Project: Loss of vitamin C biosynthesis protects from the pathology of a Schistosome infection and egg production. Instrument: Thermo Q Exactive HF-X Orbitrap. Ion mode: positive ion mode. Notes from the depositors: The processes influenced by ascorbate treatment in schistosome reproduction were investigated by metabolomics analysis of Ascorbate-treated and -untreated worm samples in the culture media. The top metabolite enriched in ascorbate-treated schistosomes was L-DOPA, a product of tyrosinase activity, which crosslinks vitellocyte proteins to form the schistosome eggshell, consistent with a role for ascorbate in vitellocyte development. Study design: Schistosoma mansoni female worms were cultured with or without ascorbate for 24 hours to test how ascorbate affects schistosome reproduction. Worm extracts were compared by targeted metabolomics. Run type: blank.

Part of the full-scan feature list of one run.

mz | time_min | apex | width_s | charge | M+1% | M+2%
115.123 | 4.55 | 8.7e4 | 24 | - | - | -
185.128 | 4.55 | 8.3e4 | 29 | - | - | -
624.234 | 4.55 | 8.1e4 | 10 | - | - | -
137.071 | 4.55 | 7.3e4 | 15 | - | - | -
102.066 | 4.55 | 6.9e4 | 7 | - | - | -
131.081 | 4.55 | 5.7e4 | 7 | - | - | -
210.139 | 4.57 | 1.5e6 | 23 | - | - | -
189.123 | 4.57 | 9.3e5 | 12 | 1 | 11 | -
210.189 | 4.57 | 9.1e5 | 8 | - | - | -
215.138 | 4.57 | 8.6e5 | 11 | 1 | 14 | -
212.137 | 4.57 | 7.7e5 | 22 | - | - | -
230.139 | 4.57 | 4.8e5 | 25 | - | - | -
90.091 | 4.57 | 3.8e5 | 37 | - | - | -
210.157 | 4.57 | 2.2e5 | 12 | - | - | -
246.206 | 4.57 | 1.7e5 | 22 | - | - | -
187.126 | 4.57 | 1.4e5 | 9 | - | - | -
155.081 | 4.57 | 1.4e5 | 12 | - | - | -
209.334 | 4.57 | 1.2e5 | 15 | - | - | -
199.107 | 4.57 | 1.2e5 | 29 | - | - | -
210.938 | 4.57 | 1.2e5 | 17 | - | - | -
148.096 | 4.57 | 1.1e5 | 11 | - | - | -
118.110 | 4.57 | 1.0e5 | 22 | - | - | -
174.112 | 4.57 | 9.7e4 | 16 | - | - | -
101.107 | 4.57 | 8.6e4 | 24 | - | - | -
173.091 | 4.57 | 6.7e4 | 14 | - | - | -
83.074 | 4.57 | 5.5e4 | 15 | - | - | -
210.142 | 4.59 | 4.1e5 | 18 | - | - | -
427.244 | 4.59 | 3.4e5 | 11 | - | - | -
210.122 | 4.59 | 3.0e5 | 13 | - | - | -
236.129 | 4.59 | 2.3e5 | 25 | - | - | -
210.148 | 4.59 | 2.0e5 | 21 | - | - | -
169.133 | 4.59 | 1.5e5 | 26 | - | - | -
165.113 | 4.59 | 1.4e5 | 15 | - | - | -
100.075 | 4.59 | 1.4e5 | 21 | - | - | -
207.642 | 4.59 | 1.0e5 | 16 | - | - | -
212.669 | 4.59 | 9.8e4 | 23 | - | - | -
426.248 | 4.59 | 7.2e4 | 7 | - | - | -
127.086 | 4.59 | 7.0e4 | 18 | - | - | -
210.118 | 4.61 | 1.9e5 | 9 | - | - | -
84.044 | 4.61 | 1.7e5 | 34 | - | - | -
